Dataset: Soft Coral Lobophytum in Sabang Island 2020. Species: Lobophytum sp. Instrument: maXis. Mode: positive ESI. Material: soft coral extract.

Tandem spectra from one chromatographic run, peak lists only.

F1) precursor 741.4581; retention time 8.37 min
strong (>30%): 741.459 184.051
medium (5-30%): 491.258 313.261 185.055 307.213 493.272 555.496
weak (<5%): 492.258 681.484 147.090 135.088 738.547 104.075

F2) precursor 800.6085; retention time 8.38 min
strong (>30%): 800.608 184.050
medium (5-30%): 104.075 132.074
weak (<5%): 185.053 798.580 798.628 797.644 361.263 797.530 124.970 307.213 133.077 178.081

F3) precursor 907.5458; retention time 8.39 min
strong (>30%): 907.545
medium (5-30%): 655.332
weak (<5%): 656.338 904.597 104.075 184.050 741.460 657.339 631.334 390.026 538.518 587.544 207.977 745.492

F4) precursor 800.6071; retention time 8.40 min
strong (>30%): 800.608
medium (5-30%): 184.051 104.075 132.074
weak (<5%): 185.053 741.456 798.571 798.636 86.060 797.525 361.267 797.620 133.077 178.082

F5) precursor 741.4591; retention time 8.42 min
strong (>30%): 741.458 184.051
medium (5-30%): 489.241 493.271
weak (<5%): 490.246 494.279 491.254 185.053 681.484 305.200 309.231 313.260

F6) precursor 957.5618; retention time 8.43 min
strong (>30%): 957.561
medium (5-30%): 655.332
weak (<5%): 791.469 705.355 643.434 355.217 955.559 656.326 184.052 641.420 792.478 657.329 493.287 625.432

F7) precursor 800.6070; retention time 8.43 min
strong (>30%): 800.607 184.051
medium (5-30%): 104.075 132.073
weak (<5%): 185.053 798.641 178.085 798.565 741.453 797.538 105.078 797.622 453.332 361.258

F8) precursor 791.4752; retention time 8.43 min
strong (>30%): 791.473
medium (5-30%): 489.240 184.051 543.290 490.244 731.502
weak (<5%): 732.503 544.294 607.503 789.570 788.570 243.067 305.198 491.251

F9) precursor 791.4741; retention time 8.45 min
strong (>30%): 791.473 184.051 731.502
medium (5-30%): 489.243 789.511 104.075 732.509 788.572 543.289 146.955 607.503 490.244 474.293 492.303

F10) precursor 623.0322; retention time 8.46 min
strong (>30%): 623.031 540.004
medium (5-30%): 477.984 558.015 393.962 455.981 475.989 415.963 413.971 331.941 339.182 541.006 337.166 351.949

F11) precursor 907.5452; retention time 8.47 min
strong (>30%): 907.545
medium (5-30%): 659.364
weak (<5%): 651.302 660.366 745.493 313.265 652.303 104.075 904.684 184.050 314.270

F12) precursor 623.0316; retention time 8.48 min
strong (>30%): 623.030 540.004 477.985
medium (5-30%): 558.015 339.182 455.982 393.962 475.990 415.964 541.006 413.970 309.205 331.942 337.166

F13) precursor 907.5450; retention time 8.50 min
strong (>30%): 907.545
medium (5-30%): 659.361
weak (<5%): 651.299 660.366 745.487 767.474 768.482 746.494 652.301 851.561 184.050 313.261 538.516 347.085

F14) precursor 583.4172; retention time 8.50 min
strong (>30%): 133.073 183.094 145.074 119.055 157.076 171.093 199.126 159.091 173.109 147.090 209.112 197.110 121.071 307.217

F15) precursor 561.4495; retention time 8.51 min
strong (>30%): 313.261 213.145
medium (5-30%): 133.074 231.157 147.091 314.266 310.298 305.198 121.070 282.265 105.038 131.059 135.089 232.160

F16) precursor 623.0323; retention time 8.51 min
strong (>30%): 309.206 623.031 540.003
medium (5-30%): 337.166 477.984 310.210 558.014 475.988 393.962 455.982 415.965 413.970 541.007 338.170

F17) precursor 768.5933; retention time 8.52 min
strong (>30%): 184.051 491.257
medium (5-30%): 517.274 492.260 768.590 185.053 333.231 518.278

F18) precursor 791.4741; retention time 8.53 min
strong (>30%): 791.475
medium (5-30%): 515.258 517.274 518.276
weak (<5%): 184.051 516.261 243.069 104.075 731.503 161.107 789.519 788.574 519.282 772.572

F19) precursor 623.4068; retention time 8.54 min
strong (>30%): 309.206 540.003 337.165
medium (5-30%): 310.210 477.985 558.014 623.407 393.961 475.988 455.981 338.170 413.972 415.966 541.009

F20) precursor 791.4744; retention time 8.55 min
strong (>30%): 791.474
medium (5-30%): 515.259 517.275 184.051 516.262
weak (<5%): 518.277 243.067 731.499 104.075 788.569 789.528 789.567 772.577 519.281

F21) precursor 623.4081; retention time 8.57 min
strong (>30%): 309.206 540.003
medium (5-30%): 310.210 337.167 477.984 558.015 393.962 475.988 455.982 623.407 413.969 415.965 331.943
weak (<5%): 541.007

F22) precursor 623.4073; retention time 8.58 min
strong (>30%): 309.206
medium (5-30%): 540.004 310.210 337.166 477.984 558.014 623.408 393.962 475.990
weak (<5%): 338.172 455.981 413.971 541.006

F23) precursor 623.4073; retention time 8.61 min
strong (>30%): 309.206
medium (5-30%): 310.210 337.167 540.003 623.408
weak (<5%): 477.984 558.015 338.171 475.990

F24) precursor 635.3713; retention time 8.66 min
strong (>30%): 321.171 309.229
medium (5-30%): 337.165 322.175 633.152 633.448 339.182 311.226 133.072 173.109 145.074 131.057 135.087 159.092

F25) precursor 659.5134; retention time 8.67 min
strong (>30%): 534.485 516.474 262.238 535.488 517.480
medium (5-30%): 657.417 296.247 341.199 263.242 355.180 656.428 518.481 536.492 350.297

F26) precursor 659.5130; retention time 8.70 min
strong (>30%): 534.485 516.474 262.238 535.488
medium (5-30%): 517.479 657.416 296.245 341.197 355.179 263.240 656.575 536.492 486.467 245.210

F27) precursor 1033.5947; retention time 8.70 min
strong (>30%): 1033.593
medium (5-30%): 793.490 794.496 731.367
weak (<5%): 705.349 795.505 517.271 199.120 732.350 355.175 733.386 373.188 147.093 207.977

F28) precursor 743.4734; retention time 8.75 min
strong (>30%): 743.473
medium (5-30%): 184.051 491.258 493.272
weak (<5%): 492.262 309.228 494.275 313.262 495.285 561.451 323.211 740.564 215.158 489.236

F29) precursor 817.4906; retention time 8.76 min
strong (>30%): 817.490
medium (5-30%): 515.257 543.292 184.051 516.260 544.293
weak (<5%): 243.067 361.265 814.580 814.620 815.589 798.595 517.264 815.545

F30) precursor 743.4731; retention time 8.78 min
strong (>30%): 743.474 184.051
medium (5-30%): 491.258 493.271 495.290
weak (<5%): 492.260 740.555 355.207 681.483 185.053 313.262 741.572 740.480 741.480
